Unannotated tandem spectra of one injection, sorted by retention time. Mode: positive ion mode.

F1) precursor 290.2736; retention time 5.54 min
mz,abundance
88.0778,20
118.0890,9
242.2523,100
243.2559,14
272.2641,10
290.2740,32

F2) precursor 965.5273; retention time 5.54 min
mz,abundance
423.3703,3
507.1392,11
965.5291,100

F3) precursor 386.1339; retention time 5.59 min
mz,abundance
108.0457,6
125.0623,18
149.0123,11
156.0123,8
202.0981,5
215.0961,14
229.1113,91
230.1184,35
231.1269,53
232.1280,10
293.0742,11
305.1316,7
320.1559,8
386.1345,100

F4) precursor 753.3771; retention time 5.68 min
mz,abundance
120.0836,5
184.0737,5
185.0759,8
253.1300,5
281.1331,100
282.1361,15
428.2074,9
479.2382,12
489.2209,6
507.2339,17
528.2731,5
572.2971,7
654.3034,8
655.3201,5

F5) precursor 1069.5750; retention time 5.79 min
mz,abundance
127.0402,11
129.0556,6
141.0199,6
145.0512,34
147.0671,12
163.0629,8
201.1676,6
205.1980,5
217.1968,8
365.3232,6
405.3593,27
406.3569,7
423.3700,100
424.3737,32
425.3761,7
549.3986,5
567.4117,21
568.4157,7
581.3988,6
599.4107,8
600.4020,4
743.4473,5

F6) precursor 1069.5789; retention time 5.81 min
mz,abundance
127.0386,5
129.0570,10
141.0209,10
145.0510,28
147.0672,9
159.0317,7
189.1634,5
203.1835,8
217.1984,5
227.1879,4
365.3313,4
405.3604,22
406.3586,10
423.3696,100
424.3728,27
425.3769,4
441.3843,8
549.4086,5
567.4102,9
568.4158,5
581.3918,5
599.4072,8

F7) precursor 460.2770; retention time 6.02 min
mz,abundance
107.0867,13
119.0870,100
120.0903,11
129.0575,7
135.0829,56
136.0846,4
147.0681,5
281.1412,4
415.2157,4

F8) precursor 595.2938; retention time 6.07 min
mz,abundance
97.1021,4
98.9865,11
121.1025,5
131.0871,5
133.1026,6
135.1171,4
155.0112,12
159.1186,4
161.1333,4
173.0243,4
261.2259,9
262.2274,4
335.2626,100
336.2672,21
337.2719,4
437.2054,4

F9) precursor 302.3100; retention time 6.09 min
mz,abundance
88.0779,6
106.0888,7
131.0032,3
284.2969,17
302.3095,100

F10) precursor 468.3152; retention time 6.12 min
mz,abundance
86.0977,7
104.1093,26
125.0014,8
184.0761,100
185.0824,10
285.2460,9
450.3070,3
468.3160,15

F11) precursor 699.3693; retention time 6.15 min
mz,abundance
262.2281,2
358.1695,5
358.6689,1
537.3156,6
599.5129,1
699.3672,100

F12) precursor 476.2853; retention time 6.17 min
mz,abundance
81.0712,6
95.0882,8
109.1022,5
133.1033,5
173.0263,5
216.0627,9
261.2242,9
304.2672,24
305.2744,9
335.2639,100
336.2654,27

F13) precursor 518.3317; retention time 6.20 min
mz,abundance
86.0983,5
104.1084,24
125.0016,7
184.0759,100
185.0790,6
500.3204,3
518.3325,18

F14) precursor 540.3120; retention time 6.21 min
mz,abundance
104.1084,37
105.1102,4
146.9846,27
335.2620,13
336.2613,4
437.2265,4
481.1365,3
481.2416,100
482.2419,28
483.2467,6
540.3125,11

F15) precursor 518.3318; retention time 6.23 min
mz,abundance
86.0983,3
104.1088,27
125.0023,5
184.0760,100
185.0793,5
500.3267,3
518.3328,14

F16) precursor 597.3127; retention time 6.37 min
mz,abundance
95.0871,4
98.9852,6
109.1033,4
155.0123,14
173.0244,4
261.0410,5
263.2410,6
335.0772,5
337.2785,100
338.2818,26
339.2859,3

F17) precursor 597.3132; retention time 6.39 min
mz,abundance
95.0871,4
98.9860,5
109.1030,4
155.0127,14
173.0238,4
245.2283,3
261.0408,5
263.2411,9
335.0783,5
337.2787,100
338.2819,22
339.2863,3

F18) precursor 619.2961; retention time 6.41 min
mz,abundance
184.0764,5
265.0113,5
274.9359,4
283.0222,15
289.9462,4
329.9639,3
331.9574,8
337.2787,8
351.9651,5
393.9742,13
413.9847,10
415.9799,8
439.2289,5
455.9945,17
457.2388,6
476.0021,11
477.9983,31
478.9966,5
540.0141,100
541.0188,4
558.0242,34
619.2975,22

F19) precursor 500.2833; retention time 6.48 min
mz,abundance
120.9674,11
145.9988,6
176.9969,7
195.0068,16
337.2790,31
338.2853,6
339.2859,3
359.2629,5
377.2765,6
439.2313,12
440.2325,4
457.2393,100
458.2431,26
459.2448,4
473.2027,12
474.2069,5
500.2805,11

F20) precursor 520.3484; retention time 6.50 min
mz,abundance
86.0982,4
104.1087,23
125.0016,6
184.0760,100
185.0793,6
502.3371,4
520.3484,21

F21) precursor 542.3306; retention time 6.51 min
mz,abundance
86.0985,6
104.1090,46
146.9839,16
184.0758,4
337.2114,3
337.2791,12
338.2821,3
473.2056,5
483.2560,100
484.2593,26
485.2623,4
502.3372,6
542.3316,17

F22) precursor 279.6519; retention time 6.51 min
mz,abundance
86.0981,12
104.1088,52
112.9928,16
118.9216,7
125.0019,19
131.0030,16
136.9331,16
139.0327,9
149.0137,15
154.9432,18
162.9501,11
172.9547,18
180.9608,17
184.0760,100
190.9655,9
198.9710,30
210.9709,8
216.9819,29
217.9910,7
228.9827,16
240.1043,7
258.0451,6

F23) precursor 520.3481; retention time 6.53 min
mz,abundance
86.0981,5
104.1087,24
125.0015,7
184.0760,100
185.0790,6
502.3371,3
520.3485,17

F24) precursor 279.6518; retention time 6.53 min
mz,abundance
86.0967,12
104.1084,43
112.9924,25
125.0013,27
131.0035,18
136.9328,14
139.0320,11
149.0142,11
154.9417,17
162.9519,8
163.0163,7
167.0485,5
172.9542,14
180.9592,15
184.0759,100
190.9660,21
198.9693,18
216.9811,29
228.9809,12
240.1020,5
246.9890,5
258.0429,7

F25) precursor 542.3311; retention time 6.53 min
mz,abundance
86.0984,5
104.1084,31
146.9827,21
337.2802,15
338.2866,3
473.2084,4
483.2567,100
484.2605,25
485.2598,4
542.3295,18

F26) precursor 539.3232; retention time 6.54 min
mz,abundance
86.1014,5
104.1078,42
146.9827,26
337.2754,18
483.2557,100
484.2562,20
502.3350,10
537.3082,27
539.3220,7

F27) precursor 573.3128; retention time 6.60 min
mz,abundance
98.9859,4
155.0134,12
173.0241,3
261.0442,4
313.2779,100
314.2795,20
335.0802,3

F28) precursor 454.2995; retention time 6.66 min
mz,abundance
155.0121,6
173.0236,3
282.2830,17
313.2784,100
314.2827,23

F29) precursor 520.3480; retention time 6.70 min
mz,abundance
86.0990,6
104.1084,34
105.1124,3
125.0015,5
146.9844,14
184.0763,73
185.0790,6
313.2793,18
314.2776,6
337.2810,4
459.2537,100
460.2570,26
461.2661,4
473.1997,4
502.3419,3
518.3290,18
520.3458,12

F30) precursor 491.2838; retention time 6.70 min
mz,abundance
86.0976,7
104.1087,26
125.0011,6
155.0123,3
184.0762,100
313.2783,6
478.3372,4

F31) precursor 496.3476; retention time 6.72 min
mz,abundance
86.0982,6
104.1086,24
125.0015,7
184.0759,100
185.0792,6
313.2791,4
478.3377,3
496.3477,15

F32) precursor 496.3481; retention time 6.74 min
mz,abundance
86.0977,7
104.1086,26
125.0015,8
184.0759,100
185.0789,6
313.2779,4
478.3345,3
496.3491,15

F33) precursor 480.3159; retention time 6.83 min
mz,abundance
155.0132,3
216.0647,3
265.2573,4
308.2986,13
309.3014,5
339.2500,6
339.2951,100
340.2964,26
341.3003,4

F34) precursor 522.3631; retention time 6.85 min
mz,abundance
86.0978,5
104.1084,23
125.0008,6
184.0758,100
185.0782,7
258.1131,4
339.2929,4
504.3548,5
522.3627,26

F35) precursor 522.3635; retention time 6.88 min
mz,abundance
86.0982,5
104.1086,26
125.0013,6
184.0759,100
185.0783,5
339.2939,4
504.3538,4
522.3636,20

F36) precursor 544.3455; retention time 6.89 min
mz,abundance
86.0980,4
104.1088,31
146.9846,19
339.2970,13
340.2997,3
485.2724,100
486.2725,28
487.2768,5
544.3430,15

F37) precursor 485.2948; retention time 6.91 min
mz,abundance
98.9862,4
155.0132,11
173.0232,6
239.2434,4
313.2786,100
314.2810,19

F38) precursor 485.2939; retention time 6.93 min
mz,abundance
95.0870,3
98.9858,7
155.0129,12
173.0229,6
239.2399,4
313.2780,100
314.2812,25

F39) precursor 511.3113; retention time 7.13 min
mz,abundance
83.0844,5
98.9868,9
135.1168,6
155.0130,9
173.0213,10
247.0611,5
265.2566,6
339.2942,100
340.2969,24
341.2930,5

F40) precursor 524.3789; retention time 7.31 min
mz,abundance
86.0972,5
104.1083,22
124.9993,5
184.0757,100
185.0786,5
506.3722,5
524.3806,21

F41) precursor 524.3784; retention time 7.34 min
mz,abundance
86.0974,5
104.1086,27
124.9998,5
184.0754,100
185.0789,6
258.1131,3
341.3099,4
506.3699,5
524.3784,20

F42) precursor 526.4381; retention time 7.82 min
mz,abundance
89.0609,42
133.0871,100
177.1143,43
184.0731,6
239.1518,7
283.1778,8
327.2051,45

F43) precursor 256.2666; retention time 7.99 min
mz,abundance
74.0626,3
88.0766,14
102.0938,6
116.1089,4
130.1241,2
149.0115,2
256.2669,100

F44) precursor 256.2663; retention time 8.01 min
mz,abundance
88.0767,11
100.0777,2
102.0932,11
116.1087,4
158.1575,3
256.2660,100

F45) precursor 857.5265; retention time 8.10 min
mz,abundance
283.0220,100
284.0272,8
285.0274,3
575.5135,15
576.5120,10
597.4996,4
599.5096,6
857.5284,28

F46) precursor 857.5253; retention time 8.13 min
mz,abundance
283.0220,100
284.0222,7
575.5117,16
576.5142,9
577.5200,4
597.4964,4
599.5234,4
857.5255,28

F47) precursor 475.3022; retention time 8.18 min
mz,abundance
147.1194,3
251.0493,70
252.0504,10
307.1130,100
308.1155,12
309.1252,4
363.1770,88
364.1799,22
419.2385,11
420.2452,3

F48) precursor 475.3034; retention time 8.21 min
mz,abundance
251.0503,83
252.0514,12
307.1128,100
308.1170,17
363.1754,90
364.1802,22
419.2396,8
420.2390,3

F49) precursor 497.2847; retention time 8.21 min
mz,abundance
89.0619,26
133.0874,27
177.1143,14
283.1772,15
441.2197,25
442.2209,9
494.5754,9
497.2859,100

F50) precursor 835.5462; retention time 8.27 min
mz,abundance
184.0752,3
239.2401,5
313.2793,4
337.2793,3
575.5106,100
576.5146,48
577.5140,10

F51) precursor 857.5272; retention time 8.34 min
mz,abundance
283.0217,100
284.0247,7
575.5096,17
576.5111,9
597.4937,6
857.5257,26

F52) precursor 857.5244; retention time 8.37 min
mz,abundance
283.0212,100
284.0255,8
575.5090,14
576.5123,8
577.5165,4
597.5002,4
857.5278,27

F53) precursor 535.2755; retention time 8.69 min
mz,abundance
435.2595,4
436.2554,3
447.2292,6
448.2207,4
462.2471,3
506.2399,4
507.2823,11
535.2757,100

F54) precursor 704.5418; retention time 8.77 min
mz,abundance
244.2297,10
245.2303,6
262.2566,24
263.2395,7
280.2643,33
281.2674,6
286.2375,4
298.2791,20
299.2849,3
316.2874,5
488.4492,4
506.4609,22
524.4730,100
525.4780,41
526.4745,6
542.4838,50
543.4839,21
544.4860,5

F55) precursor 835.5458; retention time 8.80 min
mz,abundance
95.0863,3
239.2384,5
263.2384,3
313.2773,4
575.5097,100
576.5118,49
577.5184,10

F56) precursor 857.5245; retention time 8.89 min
mz,abundance
283.0211,100
284.0249,10
575.5103,16
576.5110,12
577.5129,5
597.4935,4
601.5255,4
857.5254,29

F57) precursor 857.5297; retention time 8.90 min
mz,abundance
283.0209,100
284.0236,8
575.5093,16
576.5134,10
597.4933,7
601.5266,4
857.5239,30

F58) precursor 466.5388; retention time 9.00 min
mz,abundance
466.4196,5
466.5402,100

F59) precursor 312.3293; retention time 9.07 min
mz,abundance
88.0772,19
89.0834,1
310.3130,5
312.3297,100

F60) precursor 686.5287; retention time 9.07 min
mz,abundance
245.2287,6
250.2537,15
262.2545,100
263.2580,18
280.2674,19
281.2727,4
476.4437,7
488.4520,11
489.4545,10
490.4668,5
506.4668,26
507.4735,4
668.5168,8

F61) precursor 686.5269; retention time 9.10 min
mz,abundance
226.2198,3
233.2294,5
244.2308,7
245.2285,6
250.2537,11
262.2552,100
263.2593,18
280.2656,13
476.4503,4
488.4510,22
489.4539,10
490.4625,7
506.4626,18
507.4668,6
668.5173,10
669.5178,3

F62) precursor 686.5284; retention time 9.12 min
mz,abundance
233.2264,4
244.2307,6
245.2302,4
250.2548,12
262.2552,100
263.2585,18
280.2652,13
476.4553,6
488.4517,17
489.4507,7
490.4635,5
506.4626,14
507.4639,5
668.5151,5

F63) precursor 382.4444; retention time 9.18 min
mz,abundance
214.2510,3
382.4435,100

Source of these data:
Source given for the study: food metagenome
MS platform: maXis
Preparation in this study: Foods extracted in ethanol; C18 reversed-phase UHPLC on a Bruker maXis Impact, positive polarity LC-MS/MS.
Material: food
Method: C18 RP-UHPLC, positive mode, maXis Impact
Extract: ethanol
Dose: 10x dilution
Data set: FOOD Project - Plate 1
Tags: Global FoodOmics, plate_1, simple and complex
